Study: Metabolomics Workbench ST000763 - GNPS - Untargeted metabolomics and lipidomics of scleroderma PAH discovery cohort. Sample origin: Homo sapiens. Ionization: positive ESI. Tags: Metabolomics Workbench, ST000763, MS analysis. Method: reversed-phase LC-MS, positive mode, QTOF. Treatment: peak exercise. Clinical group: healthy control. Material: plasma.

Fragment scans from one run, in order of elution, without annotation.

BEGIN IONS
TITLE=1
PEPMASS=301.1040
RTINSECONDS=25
120.966 4
136.940 100
180.978 3
202.969 6
218.943 43
219.017 1
241.010 2
255.112 3
END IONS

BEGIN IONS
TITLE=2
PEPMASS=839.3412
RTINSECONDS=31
425.136 31
453.167 100
839.341 13
END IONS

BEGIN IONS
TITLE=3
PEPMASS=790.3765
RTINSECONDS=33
105.071 5
119.084 1
121.065 2
147.066 1
267.120 9
281.104 3
369.159 1
376.222 2
376.251 1
387.180 100
404.209 56
415.213 5
432.242 2
437.195 2
438.199 2
453.169 6
454.171 1
454.180 2
605.557 1
730.305 1
790.385 37
END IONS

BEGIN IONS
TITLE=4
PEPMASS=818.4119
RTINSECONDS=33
105.071 1
119.086 11
135.080 3
267.123 2
281.139 6
295.119 1
387.180 27
397.203 1
404.207 15
415.212 100
432.239 48
818.412 26
END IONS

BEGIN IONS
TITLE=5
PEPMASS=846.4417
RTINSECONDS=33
119.086 14
135.081 6
147.065 1
281.139 14
295.118 5
397.202 4
413.892 2
415.211 100
432.237 49
846.440 18
END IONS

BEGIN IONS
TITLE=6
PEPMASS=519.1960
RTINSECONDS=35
102.127 2
303.112 1
437.193 100
453.168 1
459.174 4
478.132 14
519.194 19
END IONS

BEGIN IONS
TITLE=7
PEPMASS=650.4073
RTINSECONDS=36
119.087 6
135.082 1
153.061 1
203.146 2
219.174 58
235.159 1
235.187 1
236.134 7
236.173 1
236.188 1
236.207 1
281.141 3
299.140 1
415.211 33
417.229 1
432.238 10
437.193 11
438.201 2
453.151 1
453.168 3
454.175 5
456.183 1
551.243 1
650.405 100
END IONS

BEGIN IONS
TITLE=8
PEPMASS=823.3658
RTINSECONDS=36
409.162 21
437.194 100
453.165 1
823.366 27
END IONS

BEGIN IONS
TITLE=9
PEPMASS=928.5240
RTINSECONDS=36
100.114 1
415.211 4
513.179 10
514.183 11
514.316 100
868.367 3
928.514 2
END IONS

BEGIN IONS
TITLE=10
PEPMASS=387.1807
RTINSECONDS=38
69.035 2
77.042 1
79.055 1
83.052 2
93.070 2
103.053 2
105.071 60
119.050 2
119.086 1
121.065 12
129.054 3
133.065 3
147.067 3
157.101 2
159.118 2
173.129 1
175.014 36
181.027 1
201.125 2
219.138 2
227.046 3
231.078 6
267.122 7
275.069 8
281.100 2
331.131 100
369.165 1
369.202 2
END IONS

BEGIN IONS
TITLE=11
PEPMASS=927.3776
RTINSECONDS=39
453.159 9
513.178 100
867.359 21
927.379 45
END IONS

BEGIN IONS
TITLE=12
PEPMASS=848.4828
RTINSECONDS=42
119.086 16
120.089 6
135.080 4
136.084 2
281.138 6
282.142 5
283.144 2
295.117 2
296.121 1
397.201 1
398.205 2
415.211 71
416.215 100
417.218 67
432.238 29
433.242 42
434.245 29
END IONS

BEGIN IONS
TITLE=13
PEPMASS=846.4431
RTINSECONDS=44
119.086 12
135.081 5
281.139 12
295.118 3
397.202 4
413.890 1
415.211 100
432.238 35
846.440 13
END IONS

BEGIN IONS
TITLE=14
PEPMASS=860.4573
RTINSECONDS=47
119.086 7
133.101 5
135.081 2
149.096 1
281.138 4
295.120 1
295.153 4
411.209 1
411.233 1
415.211 17
429.228 100
432.240 5
445.243 2
446.203 1
446.253 56
474.279 2
726.326 2
END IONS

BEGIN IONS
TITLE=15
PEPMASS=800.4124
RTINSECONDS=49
119.085 10
135.082 3
201.126 2
281.137 6
295.114 1
313.120 12
351.195 1
369.181 59
386.209 30
397.203 2
415.210 100
432.238 27
800.413 28
END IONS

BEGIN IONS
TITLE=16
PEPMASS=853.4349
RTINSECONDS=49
437.193 68
438.197 100
439.200 66
END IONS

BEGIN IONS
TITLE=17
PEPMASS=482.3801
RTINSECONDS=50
131.088 4
133.095 6
183.171 4
257.189 3
259.243 4
271.234 5
279.235 7
283.168 3
289.213 6
295.235 6
305.241 7
315.234 6
327.226 3
331.254 6
331.291 3
369.321 5
383.193 5
383.328 7
387.327 13
401.342 25
405.335 5
411.324 38
419.352 17
421.228 4
422.223 24
429.339 79
447.346 91
465.356 100
END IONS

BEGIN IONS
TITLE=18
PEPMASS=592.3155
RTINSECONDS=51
88.078 1
88.114 7
100.114 3
178.122 1
331.133 1
377.100 1
387.193 1
395.104 2
433.155 2
451.165 13
493.210 10
512.415 1
592.316 100
END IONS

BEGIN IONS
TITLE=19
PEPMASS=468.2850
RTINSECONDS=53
83.087 7
86.098 4
100.113 100
104.105 4
124.999 6
133.086 6
184.073 89
239.144 13
279.236 4
283.177 14
331.128 7
369.316 3
377.091 4
387.324 13
395.098 18
397.314 9
404.368 7
414.341 8
415.298 4
415.320 8
415.351 4
427.150 3
432.355 5
433.337 18
450.297 12
451.167 50
451.353 24
451.385 4
END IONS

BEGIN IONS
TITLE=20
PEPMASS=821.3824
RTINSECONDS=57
407.183 100
423.146 1
437.194 91
451.213 1
453.164 5
479.241 9
761.336 1
821.388 50
END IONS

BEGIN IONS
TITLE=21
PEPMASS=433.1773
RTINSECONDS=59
69.036 1
107.085 2
108.090 1
119.086 32
120.089 16
129.055 1
133.065 4
134.068 3
135.081 12
136.084 7
147.062 1
281.138 6
282.141 11
296.121 1
351.103 1
377.093 1
392.164 1
398.212 2
415.206 2
416.215 100
END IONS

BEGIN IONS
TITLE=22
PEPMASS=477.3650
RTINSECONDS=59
100.112 25
119.087 47
121.092 16
133.064 64
134.066 33
157.099 47
161.131 20
185.096 85
186.100 69
231.100 100
232.107 84
261.120 40
291.158 31
292.168 29
336.259 30
363.306 17
373.120 31
382.181 21
394.258 22
399.216 18
417.194 18
419.209 19
441.322 27
442.238 54
442.256 41
459.345 53
460.268 93
460.295 35
END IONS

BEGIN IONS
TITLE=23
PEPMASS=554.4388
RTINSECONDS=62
88.114 4
100.112 4
195.041 5
221.150 7
223.170 5
279.231 6
343.264 3
347.288 3
355.265 3
363.283 4
369.060 4
369.286 3
373.272 4
383.295 3
389.343 7
391.291 4
405.303 6
425.116 41
465.371 8
473.399 5
481.175 100
483.389 14
494.282 5
501.390 45
519.404 99
537.233 8
537.416 73
554.436 67
END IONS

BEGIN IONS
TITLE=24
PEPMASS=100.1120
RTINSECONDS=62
53.041 4
55.058 100
83.087 79
100.114 69
END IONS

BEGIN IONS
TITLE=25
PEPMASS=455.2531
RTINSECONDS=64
59.063 43
88.112 1
100.116 1
135.117 1
143.119 1
191.175 1
279.120 1
337.212 1
356.225 1
395.133 2
410.223 1
419.341 1
438.341 1
455.254 100
END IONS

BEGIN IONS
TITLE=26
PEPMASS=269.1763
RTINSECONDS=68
57.071 5
59.052 4
80.978 4
82.983 4
95.084 4
98.983 100
100.989 85
109.088 3
109.105 3
123.116 12
137.134 3
155.046 10
156.051 12
157.052 24
191.178 7
192.183 4
209.117 11
210.169 4
212.115 18
213.117 25
227.147 6
237.185 6
251.133 3
251.199 7
252.185 3
252.203 3
252.239 3
269.179 84
END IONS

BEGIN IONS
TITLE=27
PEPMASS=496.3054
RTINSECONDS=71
55.056 1
83.087 4
100.113 58
119.086 2
135.082 1
184.072 2
207.102 1
263.126 8
283.177 1
397.200 25
415.367 1
478.326 1
479.367 1
479.404 1
496.308 100
END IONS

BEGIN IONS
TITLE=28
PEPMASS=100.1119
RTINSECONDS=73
53.005 1
53.042 4
54.891 1
55.058 100
83.087 76
100.114 70
END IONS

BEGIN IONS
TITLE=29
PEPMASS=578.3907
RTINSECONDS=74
104.108 2
184.073 15
451.161 2
502.328 7
520.340 100
561.271 1
578.395 14
END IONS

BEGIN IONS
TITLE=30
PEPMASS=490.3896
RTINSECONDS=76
59.062 34
60.060 3
60.067 3
83.080 8
88.112 4
100.114 100
119.087 11
133.061 15
161.131 7
205.153 8
232.104 3
241.054 7
251.113 13
375.116 11
407.225 26
409.342 11
409.366 4
417.213 26
431.167 6
431.183 16
432.175 3
437.342 3
445.238 3
455.358 9
473.149 6
473.281 30
473.355 18
473.373 15
END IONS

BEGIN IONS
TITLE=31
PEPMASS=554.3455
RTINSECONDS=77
83.087 1
95.085 1
100.114 11
109.099 1
119.086 4
157.103 1
184.072 1
185.135 1
223.168 1
279.227 2
361.276 1
371.228 1
389.272 1
389.333 1
391.359 3
403.358 2
413.268 44
455.243 12
465.373 2
483.235 1
483.382 3
496.325 2
501.397 12
507.252 3
519.405 21
537.415 16
542.323 7
554.346 100
END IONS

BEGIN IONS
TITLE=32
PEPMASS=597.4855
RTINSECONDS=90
59.063 9
100.113 1
104.108 6
184.074 19
185.075 2
186.079 1
334.172 1
478.330 8
479.257 1
480.335 3
496.340 100
497.344 26
498.292 2
498.346 51
518.325 1
535.292 7
537.297 1
537.354 3
562.432 3
579.397 1
580.390 2
597.477 86
END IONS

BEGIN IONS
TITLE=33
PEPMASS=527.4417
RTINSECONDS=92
59.063 22
83.085 1
86.099 1
95.086 1
100.114 4
104.107 4
113.093 2
133.105 1
184.069 5
410.214 2
428.342 2
467.122 1
474.360 6
478.267 1
478.337 2
492.371 3
509.410 2
510.326 14
510.388 2
527.436 100
END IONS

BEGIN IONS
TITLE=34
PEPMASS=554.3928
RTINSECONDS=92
104.108 3
184.073 14
478.327 8
496.339 100
554.392 13
END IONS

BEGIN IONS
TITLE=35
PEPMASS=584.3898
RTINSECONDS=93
100.112 5
104.108 4
184.072 12
185.074 5
189.165 4
379.282 3
421.223 6
421.241 3
478.346 2
479.325 7
479.344 2
485.282 2
485.296 2
496.339 25
497.341 100
513.430 3
518.331 3
521.407 2
521.432 4
524.329 7
525.226 4
525.246 3
531.424 5
539.422 3
549.450 8
549.465 2
567.459 10
584.390 49
END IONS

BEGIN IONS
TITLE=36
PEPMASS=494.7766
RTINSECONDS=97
55.060 2
88.113 99
100.111 2
125.002 5
165.033 8
183.038 12
184.073 12
228.999 54
284.161 11
375.185 26
379.109 59
411.169 13
431.185 25
432.196 31
435.175 100
435.194 38
436.174 28
459.339 14
464.768 9
477.182 9
477.197 5
477.225 48
477.279 30
478.213 9
478.233 31
478.338 28
494.774 8
END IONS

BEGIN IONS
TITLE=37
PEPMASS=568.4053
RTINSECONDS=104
100.112 13
184.073 31
303.160 2
433.366 1
469.288 1
469.389 3
492.348 4
505.421 1
508.349 2
508.727 1
509.259 3
509.280 1
510.355 100
515.403 1
523.351 2
533.430 2
550.323 1
568.408 20
END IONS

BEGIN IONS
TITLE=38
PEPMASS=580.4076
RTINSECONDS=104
104.108 2
184.074 11
504.345 6
522.357 100
539.140 1
580.407 16
END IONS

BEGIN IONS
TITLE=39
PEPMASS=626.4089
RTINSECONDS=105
59.066 2
95.088 3
100.114 7
104.108 4
113.095 51
212.197 4
262.084 2
293.212 4
295.225 3
415.216 4
415.343 2
463.218 20
485.262 21
485.302 2
514.319 20
523.246 5
527.298 12
539.135 2
542.592 2
544.340 52
564.315 2
566.325 11
573.453 9
591.443 8
609.251 2
609.460 3
609.482 4
626.406 100
END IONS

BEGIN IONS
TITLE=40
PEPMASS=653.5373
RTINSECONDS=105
59.063 9
60.065 1
184.069 1
184.074 1
515.385 3
522.353 5
522.388 4
544.340 2
558.462 3
593.259 3
595.369 3
597.260 1
635.390 4
651.440 2
653.544 100
END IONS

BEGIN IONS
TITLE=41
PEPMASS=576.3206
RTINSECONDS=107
83.089 1
100.114 12
104.108 4
117.008 1
147.021 2
159.026 1
165.032 7
183.042 12
184.074 11
229.003 33
271.049 3
279.230 2
280.239 1
379.106 12
417.157 4
435.169 91
462.367 1
477.217 100
502.312 1
502.331 3
516.377 1
520.339 58
531.284 2
558.455 5
559.285 3
559.367 1
576.322 91
END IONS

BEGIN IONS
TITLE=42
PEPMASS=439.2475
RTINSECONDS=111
119.085 1
135.081 3
159.118 1
207.101 2
263.129 3
305.173 1
319.195 100
320.197 2
379.216 16
422.352 1
439.247 29
END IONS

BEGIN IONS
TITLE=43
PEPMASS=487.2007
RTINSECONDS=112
157.064 1
219.055 11
263.166 1
319.126 1
353.128 7
353.151 1
353.193 1
367.264 1
388.188 1
406.381 1
427.206 1
427.273 2
444.270 1
452.393 1
470.379 1
470.394 1
487.200 100
END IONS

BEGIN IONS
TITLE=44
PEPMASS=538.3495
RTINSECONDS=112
100.112 36
184.071 4
240.097 4
259.013 49
263.123 7
327.199 6
371.303 4
405.365 4
409.116 6
437.187 4
439.247 46
457.394 11
465.182 35
467.386 17
478.170 6
478.191 14
480.347 88
485.390 11
485.407 9
491.185 4
497.281 7
503.408 49
520.417 4
521.181 6
521.237 14
521.421 47
532.342 7
538.352 100
END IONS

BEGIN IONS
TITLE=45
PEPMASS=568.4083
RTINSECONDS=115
104.107 2
184.073 11
492.345 6
510.355 100
568.410 14
END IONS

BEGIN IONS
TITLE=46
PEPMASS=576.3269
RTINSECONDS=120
88.076 2
88.113 18
119.086 26
133.065 6
135.081 1
235.148 2
237.165 1
243.103 1
263.128 11
279.121 1
307.118 4
397.200 12
411.180 5
433.155 3
531.274 64
574.495 1
576.327 100
END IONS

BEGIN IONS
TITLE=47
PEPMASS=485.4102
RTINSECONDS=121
59.062 4
88.114 9
89.058 26
90.063 12
91.067 3
97.108 5
109.103 15
133.061 4
133.085 24
134.092 9
134.100 8
135.093 6
177.112 7
177.119 4
178.116 16
180.143 9
209.192 7
241.152 15
283.178 21
284.180 43
285.180 92
286.182 71
401.084 12
425.298 24
467.287 14
468.387 100
END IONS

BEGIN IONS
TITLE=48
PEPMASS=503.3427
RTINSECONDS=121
83.051 3
88.112 1
119.086 2
129.072 1
133.065 2
171.116 4
175.014 2
227.046 4
229.003 1
257.059 5
283.111 5
313.120 22
361.105 1
361.313 1
369.180 3
369.203 1
391.129 2
435.183 3
447.195 32
467.407 1
501.737 1
503.336 100
END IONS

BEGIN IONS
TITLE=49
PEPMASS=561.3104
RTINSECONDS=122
59.064 10
245.000 1
281.173 1
433.153 1
501.126 2
543.221 1
543.385 1
544.406 1
559.650 1
561.308 100
END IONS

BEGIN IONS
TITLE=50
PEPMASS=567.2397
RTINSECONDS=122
59.063 12
184.073 1
213.053 2
279.227 1
293.162 1
319.200 1
375.278 1
421.327 1
433.160 1
447.270 2
447.287 1
466.185 2
497.085 1
507.266 1
507.329 3
507.353 1
509.300 1
509.383 2
522.425 2
526.237 4
532.450 2
549.454 3
550.293 1
550.450 5
567.235 100
END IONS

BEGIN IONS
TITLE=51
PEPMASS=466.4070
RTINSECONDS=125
81.073 1
88.112 1
89.061 1
121.098 1
131.088 1
133.086 2
147.120 1
173.131 1
175.149 1
223.174 1
225.181 1
239.148 13
255.226 1
279.234 8
287.211 1
287.238 1
305.244 1
319.264 1
385.351 1
389.342 3
395.329 2
403.358 21
413.341 20
421.350 3
431.354 28
448.368 1
449.365 24
466.409 100
END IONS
